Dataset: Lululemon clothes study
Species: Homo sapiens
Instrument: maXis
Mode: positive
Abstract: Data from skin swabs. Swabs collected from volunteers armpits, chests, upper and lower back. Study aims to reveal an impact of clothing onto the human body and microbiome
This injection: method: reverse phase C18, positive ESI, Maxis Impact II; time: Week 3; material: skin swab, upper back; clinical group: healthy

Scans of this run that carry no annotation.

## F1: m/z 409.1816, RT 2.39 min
409.184   1.000
407.238   0.159
407.170   0.204
350.226   0.174
327.155   0.149
319.143   0.169
292.088   0.204
291.102   0.154
266.183   0.174
251.117   0.184
246.129   0.134
242.028   0.159
241.145   0.179
230.096   0.174
226.009   0.124
217.090   0.129
207.103   0.189
190.058   0.184
169.130   0.159
167.049   0.144
120.082   0.184
95.051   0.129

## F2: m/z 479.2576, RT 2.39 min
474.246   0.072
473.440   0.079
414.719   0.063
357.098   0.068
324.129   0.072
301.105   0.063
288.180   0.063
281.139   0.077
268.071   0.070
267.158   0.107
267.125   0.065
263.047   0.072
252.127   0.168
251.178   0.077
251.126   1.000
249.090   0.063
241.140   0.105
240.219   0.077
207.108   0.068
189.087   0.084
167.070   0.075
97.035   0.063

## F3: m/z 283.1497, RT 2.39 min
283.149   1.000
280.167   0.126
267.156   0.268
263.076   0.158
243.129   0.153
238.100   0.132
226.114   0.142
223.025   0.121
219.008   0.142
213.017   0.126
207.103   0.158
201.049   0.147
197.104   0.126
185.116   0.132
170.103   0.132
161.093   0.195
155.136   0.132
147.042   0.132
137.098   0.137
113.101   0.163
99.043   0.147
93.069   0.132

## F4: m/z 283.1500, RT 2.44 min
283.152   1.000
281.145   0.154
267.167   0.190
267.126   0.099
266.183   0.111
265.139   0.119
263.083   0.095
249.150   0.091
247.067   0.091
240.139   0.146
205.081   0.119
185.108   0.095
183.132   0.111
181.054   0.170
167.103   0.095
153.089   0.087
149.082   0.130
141.055   0.142
139.075   0.158
114.092   0.162
101.091   0.111
99.045   0.099

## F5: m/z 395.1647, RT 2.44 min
393.160   0.086
379.158   0.084
377.194   0.071
335.076   0.097
330.137   0.071
306.122   0.074
301.067   0.084
300.103   0.107
265.196   0.074
262.166   0.071
233.170   0.071
230.111   0.071
213.159   0.089
213.008   0.071
210.083   0.242
209.078   1.000
207.080   0.076
195.102   0.081
178.088   0.076
165.063   0.074
129.105   0.102
123.077   0.081

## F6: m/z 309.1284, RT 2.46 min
309.131   1.000
307.151   0.126
307.111   0.155
294.100   0.169
293.233   0.097
291.153   0.150
290.083   0.126
275.199   0.130
273.125   0.097
262.169   0.150
262.130   0.101
258.132   0.130
251.153   0.116
241.069   0.155
223.097   0.121
219.084   0.101
193.085   0.111
191.117   0.135
184.069   0.145
179.070   0.145
166.088   0.101
163.150   0.121

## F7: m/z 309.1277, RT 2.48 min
309.132   1.000
294.121   0.115
293.206   0.115
293.165   0.111
291.078   0.143
267.116   0.124
258.058   0.134
251.106   0.166
250.047   0.111
249.106   0.111
247.111   0.111
232.046   0.129
225.121   0.129
211.077   0.115
207.100   0.115
199.063   0.129
189.096   0.120
182.110   0.161
166.021   0.111
154.054   0.147
150.057   0.120
105.070   0.124

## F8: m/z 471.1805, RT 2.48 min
471.185   1.000
469.204   0.147
469.162   0.157
452.188   0.115
414.253   0.152
376.205   0.138
344.137   0.134
343.196   0.184
331.194   0.129
294.107   0.166
285.133   0.124
283.149   0.341
282.138   0.124
266.076   0.134
253.082   0.272
250.041   0.124
244.094   0.124
243.088   0.138
185.043   0.115
179.102   0.124
179.073   0.134
177.061   0.120

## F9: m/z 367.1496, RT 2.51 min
367.148   1.000
365.138   0.421
351.165   0.222
349.303   0.278
349.144   0.563
336.189   0.254
331.134   0.238
331.017   0.206
325.198   0.206
320.222   0.206
237.060   0.222
235.102   0.230
196.093   0.270
193.078   0.286
183.116   0.222
180.095   0.230
174.134   0.246
167.026   0.198
161.111   0.206
159.090   0.254
157.085   0.198
139.052   0.413

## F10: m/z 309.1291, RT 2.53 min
309.131   1.000
307.147   0.100
307.116   0.063
307.077   0.100
298.092   0.113
292.187   0.110
291.071   0.081
290.219   0.091
289.097   0.100
281.125   0.085
273.133   0.094
262.195   0.063
251.109   0.103
247.126   0.075
237.103   0.056
229.097   0.063
191.075   0.088
160.114   0.072
132.105   0.103
131.079   0.078
123.117   0.081
109.102   0.091

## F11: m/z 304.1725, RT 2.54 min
287.177   0.233
287.143   0.244
286.166   0.192
278.088   0.163
269.137   0.180
268.074   0.169
227.064   0.250
223.138   0.186
199.105   0.169
193.084   0.163
190.094   0.186
181.042   0.250
174.000   0.157
167.106   0.209
159.099   0.174
154.049   0.169
143.103   0.145
127.070   0.157
125.058   0.209
116.074   0.163
113.061   1.000
99.043   0.180

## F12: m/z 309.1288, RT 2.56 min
309.129   1.000
301.063   0.129
293.117   0.182
292.135   0.133
291.265   0.160
280.164   0.147
280.080   0.164
267.064   0.138
248.186   0.124
224.088   0.124
203.107   0.129
185.094   0.124
177.100   0.124
167.064   0.142
162.964   0.138
148.113   0.116
148.065   0.151
139.044   0.116
121.103   0.120
101.056   0.147
99.045   0.142
95.093   0.147

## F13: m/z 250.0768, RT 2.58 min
250.080   1.000
241.072   0.229
237.025   0.229
231.131   0.254
231.011   0.305
230.124   0.339
221.090   0.212
215.117   0.212
213.019   0.331
204.067   0.305
201.016   0.365
193.068   0.263
189.004   0.237
184.058   0.305
176.042   0.407
172.036   0.331
157.079   0.220
133.100   0.203
116.988   0.288
115.045   0.237
108.050   0.297
97.030   0.246

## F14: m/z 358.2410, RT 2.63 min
358.243   0.344
342.218   0.193
341.216   1.000
324.085   0.125
246.051   0.109
245.118   0.113
228.104   0.161
223.150   0.141
223.126   0.129
221.135   0.154
212.108   0.109
181.125   0.135
177.113   0.187
147.102   0.154
143.103   0.106
139.052   0.113
134.104   0.116
133.087   0.447
133.063   0.106
103.075   0.225
103.046   0.125
89.062   0.151

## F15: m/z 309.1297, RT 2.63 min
309.131   1.000
307.154   0.110
307.091   0.099
302.156   0.148
299.100   0.118
294.130   0.099
291.217   0.114
289.097   0.099
275.146   0.125
273.125   0.118
271.029   0.125
247.158   0.145
244.000   0.160
231.124   0.179
229.272   0.114
209.128   0.133
169.117   0.106
165.101   0.129
147.121   0.114
147.078   0.106
135.118   0.099
133.100   0.095

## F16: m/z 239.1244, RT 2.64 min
239.124   1.000
223.037   0.120
221.114   0.124
221.079   0.134
220.097   0.152
205.093   0.111
203.061   0.138
202.058   0.124
197.020   0.129
195.029   0.124
190.094   0.111
183.097   0.124
181.087   0.143
166.170   0.115
165.983   0.106
155.067   0.129
132.050   0.175
127.081   0.161
119.080   0.161
107.048   0.143
105.035   0.129
99.045   0.115

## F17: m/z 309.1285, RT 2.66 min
309.131   1.000
307.177   0.150
307.151   0.131
300.155   0.174
293.142   0.136
272.132   0.136
265.163   0.150
262.134   0.160
253.044   0.160
227.085   0.127
198.976   0.146
197.085   0.207
187.126   0.131
173.095   0.127
152.076   0.127
147.068   0.141
137.093   0.127
137.060   0.136
134.048   0.146
128.082   0.169
114.066   0.131
109.025   0.169

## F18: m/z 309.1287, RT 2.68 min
309.130   1.000
307.163   0.173
293.123   0.070
291.194   0.082
279.117   0.097
278.124   0.076
275.203   0.082
275.117   0.091
274.097   0.073
253.000   0.073
249.178   0.070
234.088   0.073
212.099   0.076
207.215   0.082
184.080   0.103
165.124   0.100
159.108   0.103
132.089   0.070
131.093   0.070
112.074   0.109
99.059   0.094
99.043   0.111

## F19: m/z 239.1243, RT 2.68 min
239.123   1.000
223.132   0.173
223.097   0.131
221.153   0.214
221.117   0.161
220.153   0.077
205.121   0.131
199.094   0.161
183.100   0.131
179.075   0.190
163.078   0.149
155.099   0.190
154.911   0.119
139.075   0.143
137.095   0.107
134.113   0.143
134.097   0.149
133.089   0.250
121.103   0.220
116.092   0.202
105.033   0.125
99.043   0.149

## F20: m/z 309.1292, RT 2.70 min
309.131   1.000
307.103   0.097
304.108   0.091
292.101   0.084
291.197   0.084
281.104   0.128
264.140   0.131
225.089   0.148
222.104   0.101
194.115   0.104
193.123   0.097
193.082   0.087
191.144   0.107
169.102   0.114
161.128   0.091
157.082   0.081
147.061   0.101
139.048   0.107
127.079   0.084
125.060   0.107
123.079   0.094
99.045   0.117

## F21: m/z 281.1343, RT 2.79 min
281.137   1.000
265.109   0.093
245.132   0.085
225.101   0.085
183.098   0.127
173.095   0.085
171.097   0.082
169.089   0.098
165.090   0.130
161.094   0.074
151.081   0.127
139.082   0.082
139.035   0.172
138.067   0.085
135.081   0.079
125.056   0.082
123.119   0.101
123.038   0.079
113.060   0.077
107.083   0.077
101.101   0.108
99.045   0.090

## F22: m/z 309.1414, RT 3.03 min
309.140   1.000
307.149   0.102
300.165   0.075
293.205   0.118
292.085   0.086
291.134   0.084
273.217   0.075
273.184   0.073
265.092   0.070
256.174   0.070
209.154   0.122
191.163   0.079
184.093   0.066
177.090   0.070
173.134   0.075
151.039   0.082
139.054   0.068
127.112   0.073
113.067   0.068
109.067   0.077
99.068   0.077
83.051   0.093

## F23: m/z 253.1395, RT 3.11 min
253.138   1.000
245.068   0.163
237.168   0.158
235.140   0.136
227.127   0.141
222.143   0.147
219.137   0.130
219.102   0.158
211.105   0.201
209.116   0.158
207.102   0.130
177.055   0.114
173.129   0.141
170.124   0.163
161.098   0.168
149.087   0.114
149.055   0.168
135.086   0.147
129.051   0.087
109.100   0.087
109.025   0.120
85.067   0.136

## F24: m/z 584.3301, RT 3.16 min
584.332   1.000
448.185   0.254
437.695   0.279
428.156   0.254
427.184   0.279
410.165   0.262
397.122   0.262
336.652   0.270
323.149   0.320
320.118   0.270
311.146   0.303
307.152   0.361
307.007   0.254
297.110   0.254
283.148   0.344
280.137   0.394
260.167   0.246
254.090   0.254
209.090   0.287
196.051   0.303
188.078   0.246
124.040   0.344

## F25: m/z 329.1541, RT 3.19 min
329.156   1.000
327.143   0.052
313.218   0.055
311.130   0.126
297.157   0.053
294.127   0.062
275.176   0.047
252.069   0.046
238.042   0.064
212.073   0.053
211.072   0.130
185.089   0.044
185.064   0.055
184.174   0.046
182.056   0.046
167.098   0.067
153.094   0.044
125.095   0.047
125.058   0.046
113.061   0.049
109.058   0.055
83.053   0.046

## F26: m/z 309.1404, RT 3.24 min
307.176   0.254
307.148   0.368
292.132   0.860
291.133   1.000
275.210   0.298
273.106   0.228
251.163   0.228
247.167   0.228
215.141   0.237
206.152   0.254
199.153   0.246
191.117   0.219
181.055   0.228
171.120   0.228
167.104   0.246
147.114   0.228
136.083   0.298
127.077   0.281
116.068   0.281
107.086   0.263
86.063   0.237
83.047   0.290

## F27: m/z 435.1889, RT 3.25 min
435.194   1.000
433.178   0.156
387.208   0.152
357.181   0.143
281.095   0.170
255.130   0.156
251.122   0.143
238.159   0.156
234.116   0.130
233.083   0.188
227.102   0.183
206.044   0.156
185.176   0.156
181.047   0.147
180.079   0.143
177.122   0.138
167.072   0.223
139.051   0.210
133.066   0.130
121.040   0.165
115.081   0.152
107.048   0.170

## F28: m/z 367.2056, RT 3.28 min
367.210   1.000
365.186   0.211
365.149   0.130
349.201   0.174
349.128   0.126
323.183   0.100
315.196   0.093
309.165   0.107
267.074   0.100
263.112   0.122
241.156   0.122
233.155   0.107
219.152   0.107
175.092   0.122
155.089   0.085
153.057   0.093
149.062   0.141
147.081   0.107
143.106   0.119
123.079   0.104
105.047   0.089
99.040   0.089

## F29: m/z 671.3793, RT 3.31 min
671.383   1.000
655.718   0.293
499.160   0.252
481.233   0.260
394.215   0.236
377.171   0.244
367.103   0.366
343.096   0.276
339.190   0.301
325.204   0.236
323.176   0.244
305.123   0.317
305.092   0.317
297.154   0.285
266.154   0.252
261.077   0.260
208.958   0.260
205.036   0.228
184.074   0.268
155.064   0.252
136.078   0.260
103.079   0.268

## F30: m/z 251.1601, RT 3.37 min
251.161   1.000
235.178   0.295
235.132   0.115
233.148   0.254
217.208   0.213
217.123   0.271
217.067   0.107
209.140   0.139
207.134   0.180
199.107   0.205
197.054   0.156
195.099   0.148
195.068   0.246
191.144   0.148
189.129   0.377
187.151   0.262
165.089   0.205
163.073   0.205
157.099   0.188
145.100   0.205
127.073   0.172
126.129   0.254

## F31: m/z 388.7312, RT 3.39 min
380.220   0.782
374.188   0.253
371.170   0.239
367.160   0.275
366.683   0.268
366.193   0.289
354.192   0.253
262.147   0.232
261.132   0.246
256.879   0.232
229.122   0.232
202.129   0.268
201.126   0.239
195.096   0.260
188.106   0.275
184.075   0.303
177.112   0.416
147.102   0.690
143.107   0.366
133.086   0.366
103.076   1.000
91.078   0.246

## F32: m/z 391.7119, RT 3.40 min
391.714   1.000
389.744   0.683
380.731   0.467
377.269   0.550
347.110   0.533
346.228   0.417
333.664   0.533
333.060   0.617
306.123   0.417
247.165   0.517
233.075   0.750
227.129   0.667
207.103   0.433
202.846   0.467
193.110   0.500
184.118   0.417
180.076   0.433
165.084   0.517
161.126   0.483
157.087   0.600
151.081   0.433
139.050   0.517

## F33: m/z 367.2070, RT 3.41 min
367.210   1.000
365.196   0.653
365.161   0.204
357.114   0.144
349.200   0.176
344.189   0.204
309.173   0.222
291.165   0.278
269.137   0.167
265.138   0.259
258.161   0.153
251.122   0.569
249.144   0.148
237.167   0.148
207.091   0.185
191.100   0.134
189.131   0.162
177.050   0.157
175.097   0.134
151.073   0.134
123.046   0.144
95.074   0.171

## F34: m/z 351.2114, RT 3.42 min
351.214   1.000
349.193   0.144
333.208   0.140
329.121   0.097
315.187   0.090
310.093   0.090
297.195   0.090
297.141   0.112
293.172   0.122
264.134   0.115
257.151   0.147
251.138   0.133
240.136   0.097
238.144   0.108
236.098   0.112
235.096   0.219
230.160   0.090
223.133   0.097
214.131   0.126
175.103   0.115
99.047   0.119
85.067   0.144

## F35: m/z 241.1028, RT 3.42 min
241.102   1.000
224.124   0.175
223.213   0.131
223.161   0.115
223.131   0.126
223.112   0.180
205.164   0.153
205.084   0.175
194.055   0.148
186.057   0.137
181.128   0.087
181.109   0.093
163.112   0.137
158.975   0.158
158.039   0.235
149.099   0.120
137.057   0.224
120.095   0.197
109.023   0.164
101.059   0.164
99.063   0.120
81.074   0.153

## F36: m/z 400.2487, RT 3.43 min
391.739   0.074
349.193   0.132
283.174   0.113
281.185   0.072
265.163   0.109
244.124   0.082
243.149   0.074
239.153   0.115
221.142   0.132
192.131   0.072
191.127   0.083
177.112   0.236
169.097   0.074
147.100   0.334
134.085   0.098
133.086   0.838
123.077   0.070
107.072   0.070
103.075   1.000
102.070   0.069
89.060   0.250
80.057   0.078

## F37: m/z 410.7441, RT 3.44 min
409.219   0.254
402.736   0.119
402.234   0.403
388.194   0.129
380.730   0.132
350.189   0.112
335.145   0.119
321.126   0.115
313.095   0.125
257.118   0.119
254.143   0.112
210.113   0.122
188.108   0.125
183.119   0.125
177.109   0.241
167.098   0.122
163.091   0.129
160.097   0.136
147.103   0.173
133.087   0.356
103.076   1.000
89.059   0.393

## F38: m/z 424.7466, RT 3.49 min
423.229   0.285
409.250   0.234
405.209   0.601
393.231   0.234
317.157   0.437
299.172   0.247
283.175   0.462
264.150   0.228
249.147   0.323
232.128   0.291
211.039   0.253
184.077   0.228
177.110   0.323
166.096   0.253
151.082   0.272
147.100   0.728
139.033   0.234
134.091   0.335
133.086   1.000
104.079   0.380
103.075   0.665
89.060   0.519

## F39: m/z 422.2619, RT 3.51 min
385.268   0.306
353.218   0.296
341.210   0.324
327.201   0.389
289.141   0.343
283.180   0.343
249.161   0.333
245.138   0.824
221.139   0.463
215.126   0.380
194.118   0.296
193.137   0.296
177.106   0.287
162.124   0.352
147.101   0.380
147.087   0.287
133.086   1.000
121.064   0.296
103.074   0.787
97.064   0.287
90.062   0.324
83.044   0.306

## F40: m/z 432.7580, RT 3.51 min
430.339   0.306
418.230   0.306
417.258   0.342
417.174   0.360
415.200   0.324
415.133   0.378
399.199   0.567
265.164   0.387
253.177   0.459
232.125   0.360
231.149   0.369
231.116   0.549
199.122   0.315
177.110   0.406
163.043   0.306
153.077   0.351
147.104   0.496
133.087   0.541
121.037   0.396
107.046   0.306
103.076   1.000
89.058   0.640

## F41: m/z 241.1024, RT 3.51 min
241.104   1.000
225.235   0.214
225.116   0.256
211.074   0.205
207.100   0.239
199.131   0.188
195.060   0.256
195.018   0.367
190.099   0.308
181.125   0.179
171.076   0.205
165.122   0.179
165.068   0.316
156.110   0.179
151.110   0.248
123.112   0.239
119.072   0.265
115.083   0.282
111.039   0.282
109.100   0.239
99.029   0.222
99.005   0.231

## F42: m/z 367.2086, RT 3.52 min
367.208   1.000
365.196   0.166
365.168   0.321
365.125   0.150
353.147   0.161
349.199   0.155
347.229   0.155
307.147   0.171
260.097   0.150
257.128   0.161
215.137   0.192
205.124   0.145
193.123   0.176
181.090   0.155
170.998   0.145
165.096   0.155
163.111   0.150
159.075   0.145
151.026   0.166
149.104   0.161
139.080   0.155
139.054   0.181

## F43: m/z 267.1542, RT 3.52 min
267.157   1.000
265.138   0.186
250.148   0.203
249.156   0.203
249.125   0.525
233.161   0.144
233.112   0.280
231.140   0.212
221.150   0.153
220.836   0.271
220.132   0.229
206.124   0.153
203.110   0.203
197.137   0.229
189.167   0.169
182.126   0.178
176.047   0.271
169.120   0.203
157.084   0.186
147.122   0.161
141.090   0.263
135.095   0.237

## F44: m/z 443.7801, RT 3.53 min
327.196   0.075
297.190   0.077
283.177   0.096
265.167   0.080
253.165   0.065
243.152   0.066
239.146   0.064
235.157   0.071
233.080   0.110
221.139   0.230
217.121   0.066
191.128   0.114
182.104   0.078
177.112   0.544
175.096   0.088
148.103   0.080
147.101   0.676
133.086   0.707
117.090   0.076
104.078   0.073
103.076   1.000
89.060   0.523

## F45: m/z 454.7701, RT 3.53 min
454.770   0.524
452.298   0.164
452.270   0.190
446.258   0.442
443.783   0.253
439.192   0.160
437.248   0.216
283.171   0.268
277.093   0.186
261.156   0.152
243.117   0.156
232.135   0.401
231.121   0.175
217.119   0.164
210.110   0.171
177.110   0.331
165.114   0.257
147.101   0.691
133.086   0.799
103.076   1.000
97.104   0.156
89.059   0.640

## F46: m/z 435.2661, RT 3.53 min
433.227   0.156
401.216   0.194
353.213   0.180
245.136   0.156
239.128   0.246
233.084   0.156
231.129   0.180
227.124   0.156
221.135   0.460
209.082   0.156
199.148   0.161
177.107   0.370
165.109   0.180
155.096   0.156
147.103   0.242
146.092   0.161
139.038   0.223
133.085   1.000
120.080   0.204
117.091   0.171
103.076   0.958
89.061   0.289

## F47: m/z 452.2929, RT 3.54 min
450.195   0.255
446.267   0.533
432.225   0.358
405.199   0.299
363.198   0.372
318.236   0.248
267.157   0.299
243.130   0.255
237.119   0.248
233.079   0.365
219.117   0.255
209.078   0.299
204.113   0.248
203.090   0.277
191.125   0.299
177.113   0.547
173.096   0.277
166.091   0.292
133.085   1.000
117.094   0.248
103.074   0.642
89.060   0.752

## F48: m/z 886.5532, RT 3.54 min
886.561   1.000
849.658   0.275
699.917   0.336
654.733   0.237
502.154   0.244
500.161   0.244
447.195   0.237
445.126   0.267
411.283   0.275
385.138   0.237
385.102   0.244
366.138   0.214
351.211   0.397
319.123   0.237
306.147   0.282
262.092   0.252
185.045   0.237
181.050   0.214
178.112   0.237
177.082   0.405
176.108   0.221
103.076   0.244

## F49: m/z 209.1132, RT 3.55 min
209.115   1.000
205.101   0.219
192.139   0.263
191.145   0.226
191.125   0.212
173.137   0.175
165.047   0.161
163.144   0.197
153.096   0.234
149.131   0.168
149.080   0.161
149.059   1.000
147.117   0.438
138.102   0.182
137.094   0.343
135.079   0.212
133.103   0.671
127.075   0.182
117.072   0.248
106.045   0.314
99.080   0.182
99.044   0.241

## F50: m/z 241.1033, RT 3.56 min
241.105   1.000
239.125   0.190
233.075   0.198
223.126   0.103
223.094   0.172
222.146   0.086
207.149   0.302
205.141   0.250
204.113   0.276
201.108   0.147
200.162   0.086
194.151   0.216
165.091   0.267
154.126   0.198
143.108   0.224
137.098   0.241
125.096   0.440
124.044   0.284
113.092   0.293
113.029   0.241
109.107   0.302
99.047   0.319

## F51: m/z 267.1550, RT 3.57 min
267.155   1.000
251.166   0.158
250.185   0.152
249.148   0.203
233.151   0.190
233.115   0.165
207.186   0.146
193.087   0.196
191.105   0.158
175.113   0.190
168.109   0.152
167.028   0.146
153.096   0.146
151.070   0.196
147.119   0.165
139.073   0.203
133.091   0.152
131.088   0.152
121.064   0.184
113.094   0.184
99.086   0.190
99.045   0.165

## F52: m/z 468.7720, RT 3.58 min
467.258   0.862
377.163   0.245
327.197   0.239
283.174   0.333
237.127   0.214
199.142   0.251
192.134   0.220
191.135   0.277
188.089   0.233
177.112   0.767
175.094   0.283
160.092   0.226
155.093   0.277
148.110   0.377
147.101   0.629
134.088   0.233
133.084   0.824
131.071   0.333
129.092   0.226
104.080   0.314
103.076   1.000
89.060   0.987

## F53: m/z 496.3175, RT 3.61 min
493.265   0.211
490.284   0.475
488.814   0.188
488.305   0.359
487.807   0.278
459.268   0.170
391.234   0.224
305.157   0.278
254.146   0.166
221.137   0.211
211.117   0.229
210.113   0.193
203.084   0.215
195.110   0.368
191.126   0.202
177.111   0.641
147.101   0.870
144.079   0.318
133.086   1.000
125.096   0.179
103.075   0.767
89.059   0.659

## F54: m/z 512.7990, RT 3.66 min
463.252   0.128
333.216   0.145
283.171   0.183
279.178   0.104
253.161   0.122
232.124   0.125
231.129   0.122
210.117   0.107
207.109   0.116
183.101   0.104
177.111   0.426
151.080   0.101
148.104   0.151
147.102   0.380
138.084   0.145
135.091   0.122
133.085   1.000
131.071   0.168
117.092   0.159
104.076   0.177
103.074   0.661
89.060   0.548

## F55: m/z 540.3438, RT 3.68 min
537.340   0.195
535.310   0.172
534.814   0.212
534.313   0.438
532.336   0.222
531.832   0.417
523.290   0.175
373.125   0.155
276.159   0.232
243.126   0.189
239.141   0.195
235.153   0.280
233.077   0.192
221.141   0.300
195.108   0.239
177.111   0.296
147.100   0.316
134.088   0.168
133.086   0.849
131.073   0.178
103.076   1.000
89.061   0.259

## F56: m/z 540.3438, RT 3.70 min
538.335   0.471
534.315   0.540
521.278   0.379
505.350   0.540
505.285   0.655
325.123   0.414
306.143   0.460
267.151   0.494
261.158   0.425
261.135   0.414
239.134   0.379
233.130   0.379
221.150   0.736
221.139   0.586
177.112   0.667
147.101   0.575
133.085   0.919
121.103   0.414
113.061   0.368
103.074   1.000
99.043   0.437
89.061   0.701

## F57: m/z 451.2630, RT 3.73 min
451.266   1.000
449.248   0.428
435.223   0.190
433.208   0.217
432.221   0.185
431.226   0.471
403.861   0.190
365.661   0.201
351.188   0.212
340.662   0.190
335.180   0.254
287.150   0.259
283.168   0.201
261.134   0.228
245.135   0.413
243.122   0.233
231.100   0.180
226.881   0.196
223.097   0.185
187.096   0.180
173.113   0.317
113.069   0.185

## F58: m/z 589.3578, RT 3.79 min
397.252   0.117
385.748   0.114
309.200   0.156
283.175   0.203
277.142   0.111
265.161   0.233
243.151   0.117
239.148   0.114
221.141   0.161
219.127   0.111
199.127   0.119
193.085   0.133
178.112   0.150
177.112   0.847
155.100   0.133
147.102   0.556
133.086   1.000
131.077   0.122
117.091   0.231
107.071   0.136
103.075   0.703
89.060   0.403

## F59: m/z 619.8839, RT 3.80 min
523.170   0.090
455.990   0.108
393.223   0.090
376.200   0.105
327.205   0.117
309.188   0.112
305.177   0.128
297.196   0.114
283.171   0.148
235.146   0.099
221.137   0.253
191.132   0.101
177.112   0.458
175.096   0.090
162.106   0.099
148.106   0.150
147.101   0.545
133.086   1.000
117.091   0.164
103.075   0.749
91.070   0.087
89.060   0.339

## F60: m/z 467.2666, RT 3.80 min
467.272   1.000
465.251   0.706
449.251   0.748
444.207   0.302
423.284   0.319
353.169   0.269
320.165   0.269
307.165   0.286
295.125   0.378
265.131   0.286
245.134   0.647
241.109   0.756
240.108   0.311
223.064   0.269
181.120   0.319
175.105   0.277
171.115   0.294
167.106   0.336
163.071   0.286
156.078   0.378
121.014   0.269
109.102   0.294

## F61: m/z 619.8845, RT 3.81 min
598.379   0.142
578.329   0.172
510.264   0.138
327.205   0.142
319.100   0.142
295.697   0.176
295.156   0.188
283.182   0.201
247.945   0.138
210.109   0.138
191.127   0.193
179.118   0.142
177.113   0.452
175.103   0.142
148.102   0.134
147.101   0.427
133.086   1.000
131.073   0.134
129.069   0.184
104.080   0.159
103.075   0.653
89.059   0.410

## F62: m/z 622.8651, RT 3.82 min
607.289   0.487
595.334   0.336
505.874   0.416
475.340   0.310
419.194   0.310
364.154   0.389
363.158   0.699
351.210   0.354
345.141   0.460
319.168   0.354
309.173   0.513
307.148   0.354
305.179   0.327
254.142   0.327
249.910   0.336
191.129   0.310
177.112   0.407
165.089   0.319
147.087   0.487
133.086   1.000
132.080   0.354
103.075   0.478

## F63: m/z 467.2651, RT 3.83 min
467.270   1.000
465.247   0.500
465.146   0.205
463.128   0.277
457.807   0.211
450.244   0.199
449.255   0.452
411.178   0.205
411.073   0.199
317.062   0.217
267.156   0.355
228.134   0.193
207.101   0.193
199.103   0.223
194.054   0.205
185.094   0.211
172.132   0.217
163.086   0.199
139.052   0.380
125.095   0.476
123.086   0.205
99.082   0.223
